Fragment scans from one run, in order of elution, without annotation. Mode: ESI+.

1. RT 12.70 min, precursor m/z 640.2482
280.9998; 4 / 283.2408; 3 / 327.2676; 7 / 341.2968; 4 / 371.1522; 12 / 415.3163; 3 / 445.1952; 19 / 502.4850; 4 / 503.2181; 3 / 519.0636; 42 / 532.6725; 3 / 533.3306; 7 / 579.3723; 5 / 580.4350; 6 / 582.4639; 4 / 596.3530; 5 / 622.2143; 15 / 623.4406; 100

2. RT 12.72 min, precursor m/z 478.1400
241.1912; 5 / 297.2713; 7 / 333.3153; 4 / 349.2120; 14 / 391.3284; 9 / 392.8563; 5 / 403.2408; 4 / 405.2436; 8 / 415.0345; 7 / 417.3513; 6 / 418.3304; 6 / 419.2692; 4 / 420.2037; 4 / 429.0818; 30 / 442.4981; 4 / 459.4346; 25 / 460.3944; 37 / 461.0807; 100

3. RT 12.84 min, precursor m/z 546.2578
109.1011; 100 / 127.1119; 4 / 145.0682; 2 / 163.0606; 40 / 181.0712; 8 / 201.1308; 35 / 237.0794; 5 / 281.0514; 3 / 299.0626; 2 / 374.3764; 3 / 385.1168; 16

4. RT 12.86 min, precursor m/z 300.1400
150.9974; 4 / 152.0494; 5 / 166.1111; 4 / 168.0755; 6 / 207.0791; 7 / 208.1131; 6 / 209.9033; 5 / 211.0582; 4 / 212.1038; 5 / 221.9875; 5 / 228.1017; 5 / 240.2228; 12 / 257.1408; 4 / 264.0904; 7 / 272.1901; 6 / 282.2675; 27 / 283.1518; 100 / 284.8232; 4

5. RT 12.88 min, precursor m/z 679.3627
309.1738; 6 / 447.2686; 6 / 449.2977; 14 / 505.3432; 7 / 549.3627; 16 / 559.5428; 8 / 594.1874; 22 / 594.8962; 7 / 605.4188; 8 / 618.6908; 24 / 619.6542; 11 / 621.1940; 30 / 623.3768; 21 / 643.3289; 20 / 644.4911; 7 / 649.1479; 9 / 661.2847; 100 / 662.2859; 70

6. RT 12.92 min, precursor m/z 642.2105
149.0451; 6 / 221.0838; 3 / 223.0636; 16 / 225.0422; 4 / 237.0794; 50 / 255.2314; 4 / 266.9987; 10 / 281.0512; 22 / 285.0099; 19 / 299.0614; 16 / 328.8346; 3 / 341.0170; 16 / 355.0699; 100 / 359.0287; 11 / 371.1021; 6 / 429.0883; 8 / 596.3984; 3 / 624.4285; 7

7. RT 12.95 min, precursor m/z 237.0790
103.9954; 44 / 105.1272; 11 / 111.1155; 4 / 122.9921; 7 / 125.0836; 4 / 137.0618; 4 / 138.9917; 6 / 163.0575; 3 / 171.1277; 4 / 177.1760; 16 / 179.0321; 14 / 191.1819; 9 / 195.1698; 12 / 195.8529; 6 / 200.9819; 6 / 209.2049; 4 / 218.1880; 11 / 219.1970; 100

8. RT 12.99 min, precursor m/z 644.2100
209.0550; 3 / 223.0080; 6 / 223.9453; 3 / 225.0094; 4 / 355.0509; 11 / 356.0744; 18 / 357.0619; 41 / 371.1359; 26 / 372.0344; 9 / 373.0633; 38 / 445.0432; 8 / 446.0318; 10 / 447.1025; 28 / 578.8701; 4 / 594.9551; 100 / 608.3104; 5 / 609.1108; 20

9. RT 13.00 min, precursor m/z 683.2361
308.0727; 27 / 340.3470; 27 / 367.1945; 29 / 424.2547; 32 / 525.3695; 24 / 539.4442; 50 / 547.7356; 48 / 553.5190; 34 / 558.6074; 29 / 581.2624; 34 / 591.2714; 25 / 604.8318; 27 / 639.0258; 32 / 651.2521; 45 / 664.5116; 31 / 665.4434; 100 / 674.5612; 53 / 683.2308; 35

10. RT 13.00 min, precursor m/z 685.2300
220.9459; 13 / 415.2337; 9 / 430.0941; 17 / 434.4518; 14 / 446.1437; 14 / 458.4355; 10 / 459.1857; 22 / 485.1974; 14 / 591.2836; 9 / 628.0363; 12 / 634.8292; 10 / 641.4864; 17 / 643.3664; 14 / 649.0415; 14 / 653.3559; 19 / 666.5874; 11 / 667.5673; 26 / 668.4565; 100

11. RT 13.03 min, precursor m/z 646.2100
225.1488; 9 / 357.0866; 22 / 358.0994; 5 / 359.0725; 17 / 371.1792; 10 / 372.0464; 11 / 373.1164; 27 / 374.1818; 13 / 375.1208; 12 / 446.0889; 4 / 447.1251; 22 / 448.2639; 4 / 449.1784; 12 / 595.8442; 10 / 597.0719; 100 / 611.2328; 19 / 628.3938; 4 / 629.4883; 5

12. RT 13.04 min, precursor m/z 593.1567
163.0191; 4 / 221.0341; 3 / 281.0599; 3 / 309.2595; 3 / 355.0169; 100 / 371.0562; 21 / 505.2926; 3 / 532.4314; 2 / 535.2938; 3 / 546.6073; 3 / 574.6199; 6 / 575.4618; 17 / 576.4955; 3 / 577.1893; 5 / 584.7855; 18

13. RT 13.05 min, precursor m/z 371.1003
149.0449; 5 / 266.9990; 52 / 268.9779; 3 / 281.0512; 9 / 285.0098; 100 / 299.0618; 6 / 339.0380; 3 / 355.0700; 83

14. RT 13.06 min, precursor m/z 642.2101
148.9289; 5 / 149.0442; 7 / 223.0639; 15 / 237.0795; 40 / 267.0006; 10 / 278.0308; 6 / 281.0502; 20 / 285.0089; 19 / 287.3307; 5 / 299.0612; 17 / 341.0196; 17 / 355.0701; 100 / 359.0317; 11 / 410.2855; 5 / 429.0866; 7 / 458.0065; 5 / 543.4402; 5 / 562.3753; 5

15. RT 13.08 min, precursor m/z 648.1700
221.0744; 12 / 224.1368; 9 / 350.9957; 15 / 358.0295; 13 / 359.0216; 41 / 360.0577; 19 / 373.0193; 12 / 374.0254; 23 / 375.1457; 58 / 377.0760; 13 / 449.1317; 10 / 530.2468; 10 / 562.9917; 12 / 588.2636; 16 / 599.1283; 100 / 613.1836; 18 / 630.3375; 17 / 631.3981; 29

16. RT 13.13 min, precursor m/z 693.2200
125.8830; 27 / 126.0543; 29 / 184.0743; 100 / 186.8229; 28 / 210.0877; 30 / 240.8315; 36 / 248.8515; 31 / 357.1454; 65 / 358.1496; 34 / 452.9266; 28 / 476.4159; 38 / 561.1992; 28 / 634.4240; 34 / 637.2587; 35 / 674.3746; 57 / 675.3629; 37

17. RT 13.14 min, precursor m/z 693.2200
184.0661; 19 / 357.2301; 22 / 437.0950; 17 / 531.5205; 15 / 557.1772; 23 / 563.4959; 16 / 607.4464; 36 / 608.1825; 32 / 631.5635; 27 / 632.6731; 17 / 633.3802; 49 / 634.3903; 56 / 635.3688; 53 / 661.4718; 16 / 674.4861; 89 / 675.5177; 100 / 676.4091; 83 / 683.9965; 17

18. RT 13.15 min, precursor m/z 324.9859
309.9624; 1 / 324.9868; 100

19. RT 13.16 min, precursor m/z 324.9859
111.0581; 13 / 123.0885; 9 / 125.0645; 8 / 136.9784; 9 / 167.0475; 8 / 205.2175; 8 / 225.1248; 10 / 237.1107; 14 / 253.3020; 11 / 261.2018; 10 / 265.2458; 9 / 267.1675; 8 / 279.2657; 8 / 283.2080; 9 / 289.3054; 25 / 306.2276; 38 / 307.2456; 100 / 308.3554; 17

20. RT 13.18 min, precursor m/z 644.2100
223.0273; 7 / 224.0802; 7 / 355.1323; 29 / 356.1900; 40 / 357.1628; 39 / 371.1060; 35 / 372.0978; 39 / 373.2062; 39 / 430.1501; 7 / 445.1388; 5 / 446.2062; 7 / 447.1536; 21 / 579.2115; 13 / 593.5603; 12 / 594.5712; 41 / 595.2198; 100 / 609.1613; 28 / 627.3797; 11

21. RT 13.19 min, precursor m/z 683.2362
371.2396; 35 / 379.3499; 40 / 510.1451; 38 / 541.0718; 41 / 563.7325; 52 / 595.4451; 65 / 598.0436; 66 / 598.8859; 30 / 610.0464; 27 / 623.4203; 52 / 625.3094; 72 / 637.4658; 28 / 638.4598; 29 / 648.5516; 40 / 664.5767; 43 / 665.3106; 100 / 666.3120; 68 / 674.5021; 31

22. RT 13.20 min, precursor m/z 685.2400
283.1390; 14 / 324.2994; 11 / 355.1357; 18 / 357.3749; 12 / 415.2338; 12 / 416.2207; 12 / 429.0766; 14 / 430.1512; 23 / 439.2992; 19 / 570.2415; 24 / 597.2205; 12 / 599.6506; 19 / 624.4321; 11 / 627.3269; 65 / 649.2841; 16 / 666.5215; 17 / 667.3959; 87 / 668.4249; 100

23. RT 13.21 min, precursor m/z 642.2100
121.0287; 9 / 127.0836; 10 / 190.2054; 11 / 237.0797; 58 / 255.2389; 10 / 266.9962; 12 / 269.2076; 9 / 281.0522; 22 / 285.0106; 18 / 317.8546; 8 / 341.0171; 16 / 355.0700; 100 / 410.7920; 12 / 422.7245; 9 / 487.0557; 10 / 571.1476; 9

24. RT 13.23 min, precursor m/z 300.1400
111.1002; 16 / 138.1253; 6 / 151.9303; 5 / 159.0074; 14 / 240.2363; 81 / 240.9598; 13 / 242.0886; 20 / 245.2513; 10 / 252.1939; 13 / 255.2195; 10 / 258.1403; 11 / 259.1671; 15 / 264.1078; 20 / 265.1584; 11 / 278.7326; 8 / 281.2336; 6 / 283.2666; 100 / 284.3219; 17

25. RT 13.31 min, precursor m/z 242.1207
108.9647; 6 / 116.0935; 5 / 123.1220; 8 / 135.0614; 5 / 150.9543; 6 / 154.1074; 6 / 158.1928; 7 / 169.1827; 13 / 181.1775; 31 / 182.0805; 66 / 183.1389; 22 / 184.1471; 11 / 186.1155; 17 / 188.0976; 5 / 214.1691; 7 / 224.1636; 100 / 225.2348; 56 / 226.2151; 6

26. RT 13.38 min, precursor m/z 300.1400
111.0884; 5 / 122.9624; 8 / 131.0744; 5 / 160.0948; 3 / 182.1698; 6 / 185.1378; 4 / 214.8179; 3 / 223.2677; 6 / 225.2366; 5 / 225.9594; 4 / 241.0154; 2 / 254.2336; 14 / 255.1798; 6 / 256.1006; 14 / 264.0785; 3 / 282.3048; 54 / 283.3088; 100 / 284.0820; 5

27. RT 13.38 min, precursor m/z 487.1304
90.8625; 3 / 94.8805; 3 / 107.0830; 3 / 139.0042; 3 / 189.0704; 3 / 261.3081; 4 / 301.3728; 4 / 319.1098; 5 / 319.1458; 7 / 326.9661; 20 / 329.2429; 4 / 344.9764; 23 / 371.1638; 19 / 375.2069; 100 / 378.9274; 3 / 415.0400; 11 / 431.2706; 53

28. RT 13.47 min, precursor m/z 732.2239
99.0120; 28 / 118.1220; 30 / 123.1463; 31 / 125.0753; 31 / 136.0681; 28 / 150.0978; 31 / 176.9331; 30 / 184.0729; 100 / 210.2334; 31 / 237.0802; 57 / 259.8089; 33 / 281.0516; 40 / 306.2892; 32 / 363.0011; 36 / 402.7551; 32 / 590.5557; 27 / 595.3126; 31 / 638.1955; 30

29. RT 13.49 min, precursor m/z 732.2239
236.9995; 99 / 310.9938; 28 / 355.0882; 55 / 370.9869; 31 / 429.0655; 57 / 460.9694; 28 / 503.0071; 28 / 646.9868; 42 / 647.6966; 25 / 651.2542; 30 / 672.4624; 42 / 682.9228; 100 / 695.3441; 20 / 696.2707; 27 / 697.1375; 28 / 713.6165; 58 / 714.6552; 89 / 715.5052; 64

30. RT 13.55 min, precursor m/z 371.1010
149.0448; 5 / 266.9991; 50 / 268.9788; 4 / 281.0515; 8 / 285.0099; 100 / 299.0615; 7 / 339.0387; 3 / 355.0702; 86

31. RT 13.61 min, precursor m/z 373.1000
91.0575; 3 / 99.9890; 2 / 149.0455; 4 / 186.0572; 3 / 266.9981; 9 / 267.9964; 5 / 268.9959; 40 / 270.9782; 4 / 283.0505; 5 / 285.0091; 21 / 286.0099; 13 / 287.0067; 76 / 301.0581; 3 / 341.0342; 4 / 357.0673; 100

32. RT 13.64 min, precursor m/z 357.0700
266.9985; 7 / 267.9998; 7 / 268.9960; 25 / 270.9779; 2 / 285.0097; 15 / 286.0102; 15 / 287.0069; 52 / 316.8562; 2 / 326.8528; 2 / 341.0363; 3 / 357.0676; 100

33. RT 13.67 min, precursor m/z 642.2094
223.1285; 13 / 255.2014; 13 / 355.0395; 48 / 371.0636; 42 / 445.1660; 50 / 485.3538; 9 / 499.3839; 10 / 557.0705; 9 / 575.4066; 9 / 577.0037; 11 / 581.3107; 10 / 584.3398; 12 / 592.0995; 9 / 593.0478; 100 / 607.0061; 16 / 623.6160; 17 / 624.4866; 74 / 625.4086; 64

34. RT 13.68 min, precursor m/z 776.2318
149.0448; 16 / 184.0732; 5 / 207.0324; 4 / 223.0637; 24 / 225.0427; 11 / 266.9999; 15 / 281.0515; 36 / 285.0105; 26 / 299.0623; 30 / 341.0182; 39 / 344.9780; 2 / 355.0703; 100 / 359.0294; 28 / 371.1014; 6 / 415.0383; 5 / 429.0874; 13 / 522.7003; 2 / 596.4388; 2

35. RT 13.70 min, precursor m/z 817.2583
265.0466; 2 / 282.9923; 100 / 535.4750; 29 / 547.2631; 2 / 557.4282; 30 / 575.5088; 3 / 799.6688; 5 / 800.6450; 4

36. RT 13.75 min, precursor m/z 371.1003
149.0448; 7 / 266.9990; 45 / 268.9789; 3 / 281.0505; 11 / 285.0097; 100 / 299.0607; 6 / 339.0378; 2 / 354.1785; 2 / 355.0698; 54

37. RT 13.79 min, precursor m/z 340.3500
150.1581; 2 / 227.2079; 2 / 256.2580; 3 / 270.1950; 3 / 284.3230; 2 / 303.1906; 4 / 304.2562; 8 / 305.2606; 51 / 322.2851; 14 / 323.2491; 100

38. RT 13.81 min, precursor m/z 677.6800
106.9532; 6 / 132.8577; 7 / 146.9191; 5 / 154.8640; 6 / 157.9428; 6 / 184.0732; 100 / 185.0765; 11 / 233.8923; 6 / 328.8306; 9 / 339.3468; 13 / 340.3474; 7 / 343.1283; 6 / 385.1977; 6 / 414.2958; 5 / 416.1901; 6 / 437.8563; 6 / 439.4549; 6 / 478.9100; 6

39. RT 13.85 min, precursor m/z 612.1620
207.0323; 5 / 223.0639; 59 / 225.0430; 15 / 266.9989; 5 / 281.0513; 72 / 285.0098; 9 / 297.0825; 10 / 299.0618; 51 / 355.0701; 100 / 371.1017; 2

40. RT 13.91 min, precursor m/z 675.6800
124.9999; 2 / 184.0734; 100 / 185.0770; 29 / 186.0777; 12

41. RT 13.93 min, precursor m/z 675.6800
183.9915; 49 / 185.0062; 16 / 186.0142; 6 / 303.2959; 3 / 321.2665; 4 / 338.2869; 100 / 657.6063; 7

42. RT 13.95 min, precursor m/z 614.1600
207.0324; 3 / 223.0640; 64 / 224.0643; 17 / 225.0593; 25 / 281.0512; 52 / 282.0514; 22 / 283.0487; 42 / 285.0113; 5 / 287.0058; 4 / 297.0825; 16 / 298.0833; 5 / 299.0606; 33 / 300.0621; 18 / 301.0591; 31 / 355.0702; 64 / 356.0706; 38 / 357.0678; 100 / 373.1026; 5

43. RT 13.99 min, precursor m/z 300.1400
138.0208; 6 / 156.8966; 5 / 168.0853; 7 / 170.1015; 5 / 199.0934; 8 / 204.0191; 4 / 212.2264; 13 / 219.1881; 7 / 225.1060; 5 / 240.0538; 16 / 251.1845; 5 / 254.2511; 9 / 258.9799; 10 / 272.2962; 12 / 281.3344; 8 / 282.1041; 52 / 283.1373; 100 / 284.1490; 8

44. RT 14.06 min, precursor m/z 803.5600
184.0743; 2 / 219.1744; 100 / 220.1777; 74 / 221.1811; 15

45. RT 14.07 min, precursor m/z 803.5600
203.1928; 6 / 204.1685; 5 / 219.1509; 100 / 220.1333; 76 / 221.1021; 20 / 562.3159; 2 / 729.6127; 3 / 730.3763; 8 / 784.0878; 2 / 784.8320; 3 / 785.7797; 12 / 786.4752; 25

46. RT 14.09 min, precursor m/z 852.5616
184.0771; 33 / 413.0580; 28 / 634.4623; 100 / 645.3367; 43 / 707.6033; 33 / 747.8887; 33 / 757.4661; 42 / 778.5866; 38 / 792.1530; 39 / 793.4827; 29 / 794.5512; 71 / 806.5710; 46 / 808.7396; 49 / 813.6996; 50 / 816.6310; 44 / 834.6320; 49 / 835.6397; 31 / 844.2165; 31

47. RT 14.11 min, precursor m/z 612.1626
149.0444; 3 / 207.0323; 7 / 223.0639; 77 / 225.0428; 20 / 266.9983; 4 / 281.0513; 71 / 285.0097; 9 / 297.0831; 8 / 299.0620; 51 / 355.0701; 100

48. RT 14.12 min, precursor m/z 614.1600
207.0331; 6 / 223.0638; 88 / 224.0641; 19 / 225.0587; 36 / 227.0394; 10 / 237.0792; 25 / 281.0513; 66 / 282.0519; 29 / 283.0484; 49 / 285.0105; 9 / 287.0070; 9 / 297.0805; 9 / 299.0611; 44 / 300.0625; 19 / 301.0591; 37 / 355.0703; 62 / 356.0706; 39 / 357.0675; 100

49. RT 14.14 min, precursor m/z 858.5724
341.8678; 12 / 422.1193; 43 / 598.4516; 14 / 604.2236; 21 / 639.5786; 26 / 640.2508; 100 / 696.7811; 14 / 713.5385; 27 / 773.4423; 22 / 797.6847; 14 / 798.5376; 29 / 799.5643; 38 / 800.5303; 18 / 818.1362; 20 / 822.4617; 40 / 839.6663; 28 / 840.4331; 52 / 858.5637; 14

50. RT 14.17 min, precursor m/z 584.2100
237.0795; 100 / 238.0801; 32 / 239.0762; 53 / 311.0979; 5 / 312.0992; 3 / 313.0955; 6

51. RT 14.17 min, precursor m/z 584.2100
237.0334; 25 / 238.0371; 11 / 239.0339; 16 / 311.0522; 2 / 313.0476; 4 / 373.0212; 5 / 534.4987; 18 / 535.1116; 100

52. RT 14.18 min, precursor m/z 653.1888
271.0258; 7 / 347.2674; 5 / 396.3706; 5 / 415.0634; 32 / 473.1309; 6 / 505.2314; 7 / 548.9356; 7 / 559.5129; 6 / 562.4051; 6 / 565.3655; 5 / 568.0287; 8 / 579.5204; 5 / 593.3565; 7 / 595.2855; 7 / 596.3585; 12 / 597.2843; 14 / 635.2641; 28 / 636.8331; 100

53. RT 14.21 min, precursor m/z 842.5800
197.1053; 20 / 492.1954; 5 / 558.1225; 11 / 584.3909; 10 / 602.4183; 9 / 610.1957; 13 / 702.4667; 12 / 722.7336; 31 / 755.4553; 22 / 757.6292; 100 / 758.4777; 12 / 768.2479; 23 / 779.3927; 15 / 783.4106; 41 / 812.7024; 12 / 824.2179; 18

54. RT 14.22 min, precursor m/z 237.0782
59.0004; 15 / 98.9377; 33 / 104.1444; 100 / 109.0385; 5 / 124.9096; 6 / 150.9851; 11 / 159.9762; 27 / 176.0652; 35 / 179.0930; 47 / 193.0652; 14 / 201.0073; 16 / 208.0003; 10 / 219.1967; 97 / 223.1786; 54

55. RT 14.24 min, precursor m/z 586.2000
237.0794; 68 / 238.0800; 42 / 239.0760; 100 / 240.0767; 25 / 241.0723; 14 / 311.0968; 2 / 313.0951; 8 / 314.0959; 3 / 315.0939; 3

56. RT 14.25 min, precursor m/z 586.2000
237.1248; 10 / 238.0931; 8 / 239.0538; 18 / 240.0440; 5 / 241.1206; 5 / 313.1252; 3 / 373.0743; 3 / 375.0589; 2 / 534.9745; 2 / 536.2350; 13 / 537.1041; 100

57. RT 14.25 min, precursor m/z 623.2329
171.1066; 6 / 225.0194; 10 / 229.1465; 16 / 241.9185; 7 / 337.2984; 11 / 341.8645; 9 / 364.1118; 7 / 415.1761; 17 / 416.1521; 15 / 433.1651; 17 / 511.2988; 24 / 546.0289; 9 / 563.3228; 7 / 566.3621; 27 / 567.3041; 100 / 604.6053; 12 / 605.4963; 7 / 614.9275; 11

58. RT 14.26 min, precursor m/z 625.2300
238.1937; 7 / 331.1841; 8 / 387.1731; 100 / 407.3719; 7 / 488.8000; 13 / 508.2838; 10 / 526.5687; 9 / 539.9130; 17 / 549.4329; 12 / 561.4788; 10 / 569.4457; 26 / 581.3033; 7 / 589.2119; 12 / 595.4140; 8 / 606.6772; 20 / 607.5040; 15 / 608.4659; 13 / 616.6108; 18

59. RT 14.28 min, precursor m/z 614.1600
149.0443; 6 / 202.7872; 6 / 223.0639; 86 / 224.0638; 14 / 225.0574; 35 / 227.0377; 7 / 281.0512; 52 / 282.0504; 25 / 283.0480; 55 / 299.0619; 41 / 300.0623; 17 / 301.0600; 33 / 355.0710; 58 / 356.0694; 39 / 357.0675; 100 / 392.1518; 6 / 480.9392; 6 / 536.6919; 6

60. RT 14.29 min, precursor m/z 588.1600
237.0759; 4 / 238.0513; 5 / 239.0548; 15 / 240.1044; 13 / 241.0742; 12 / 313.3030; 3 / 315.1767; 2 / 375.1358; 3 / 377.1148; 3 / 537.1743; 6 / 538.4424; 18 / 539.1277; 100

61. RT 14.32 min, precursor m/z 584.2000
237.0794; 100 / 238.0800; 32 / 239.0758; 58 / 311.0983; 5 / 312.0989; 3 / 313.0952; 6

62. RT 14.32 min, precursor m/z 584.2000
237.0182; 21 / 238.0226; 8 / 239.0240; 15 / 313.0688; 2 / 373.0370; 4 / 533.3166; 2 / 535.0103; 100

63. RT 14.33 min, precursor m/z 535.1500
163.0604; 16 / 221.0843; 10 / 223.0299; 3 / 223.0811; 6 / 225.0425; 12 / 226.0446; 4 / 227.0404; 8 / 237.0795; 100 / 238.0799; 35 / 239.0762; 63 / 241.0382; 8 / 243.0369; 3 / 311.0983; 33 / 312.0986; 15 / 313.0958; 41 / 343.0162; 7 / 357.0692; 5 / 361.0264; 4

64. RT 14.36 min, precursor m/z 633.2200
307.0336; 19 / 367.1001; 7 / 415.4005; 12 / 427.1858; 10 / 501.3417; 9 / 505.3970; 8 / 545.5574; 10 / 548.1419; 18 / 570.4999; 8 / 571.4681; 14 / 573.5698; 46 / 575.5339; 8 / 579.7706; 8 / 597.5360; 25 / 598.3412; 8 / 614.9225; 25 / 615.6293; 100 / 616.3252; 8

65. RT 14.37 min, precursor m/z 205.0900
97.0967; 3 / 102.0522; 3 / 109.9474; 3 / 144.1629; 3 / 191.0013; 32 / 192.0004; 6 / 202.2299; 4 / 205.0861; 100

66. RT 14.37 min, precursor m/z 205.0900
104.0283; 5 / 104.9961; 6 / 135.0663; 5 / 147.1826; 5 / 148.9290; 100 / 163.0565; 7 / 163.9006; 3 / 177.1803; 5 / 187.0064; 17 / 190.9076; 45 / 191.9679; 4

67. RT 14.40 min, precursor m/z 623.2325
147.0244; 7 / 201.1934; 6 / 225.1447; 7 / 239.0741; 13 / 313.2456; 41 / 337.3048; 14 / 367.1344; 16 / 416.2280; 7 / 418.7683; 11 / 511.1757; 12 / 533.4903; 24 / 563.3486; 7 / 566.4149; 12 / 567.2802; 100 / 576.8763; 13 / 605.5175; 17 / 606.5597; 9 / 614.8078; 7

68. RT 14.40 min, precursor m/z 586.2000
237.0793; 69 / 238.0797; 42 / 239.0759; 100 / 240.0769; 24 / 241.0724; 16 / 311.0999; 2 / 312.1000; 3 / 313.0954; 6 / 314.0960; 3 / 533.1387; 2

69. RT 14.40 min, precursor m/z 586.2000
237.1070; 11 / 238.1111; 8 / 239.0790; 16 / 240.1007; 5 / 241.2603; 5 / 313.1802; 3 / 373.2006; 2 / 375.1908; 2 / 535.1652; 4 / 536.2556; 12 / 537.1224; 100

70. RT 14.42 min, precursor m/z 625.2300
294.0555; 35 / 298.1857; 35 / 311.3864; 37 / 313.3508; 85 / 314.3039; 58 / 338.2489; 33 / 340.1946; 38 / 356.0236; 34 / 367.1085; 30 / 387.2130; 100 / 388.9791; 30 / 504.3834; 31 / 525.3627; 41 / 539.7472; 31 / 567.0561; 47 / 606.5532; 47 / 607.3273; 73 / 608.0217; 96

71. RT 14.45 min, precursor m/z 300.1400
102.0382; 7 / 125.0593; 21 / 158.1935; 6 / 159.1440; 7 / 168.1477; 11 / 188.1606; 17 / 195.0960; 8 / 202.1166; 15 / 212.0744; 8 / 240.1211; 78 / 241.2226; 22 / 258.2507; 7 / 265.1889; 10 / 266.1102; 17 / 271.8943; 42 / 278.0815; 7 / 282.0782; 100 / 283.3041; 85

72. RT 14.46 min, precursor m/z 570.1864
237.0578; 100 / 311.0501; 11 / 371.1451; 8 / 477.4513; 3 / 552.4935; 4 / 553.3941; 15

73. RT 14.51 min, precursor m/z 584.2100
237.0793; 100 / 238.0800; 31 / 239.0759; 57 / 311.0971; 5 / 312.0982; 2 / 313.0953; 8

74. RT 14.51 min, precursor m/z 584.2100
237.0388; 21 / 238.0504; 7 / 239.0451; 12 / 372.1044; 2 / 373.0797; 3 / 535.0391; 100

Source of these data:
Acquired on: LTQ Velos ETD
Study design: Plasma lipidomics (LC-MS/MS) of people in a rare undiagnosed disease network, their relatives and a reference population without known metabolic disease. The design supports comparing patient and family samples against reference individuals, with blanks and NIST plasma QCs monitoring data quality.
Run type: pooled QC
Method: LC-MS/MS lipidomics positive mode
Project: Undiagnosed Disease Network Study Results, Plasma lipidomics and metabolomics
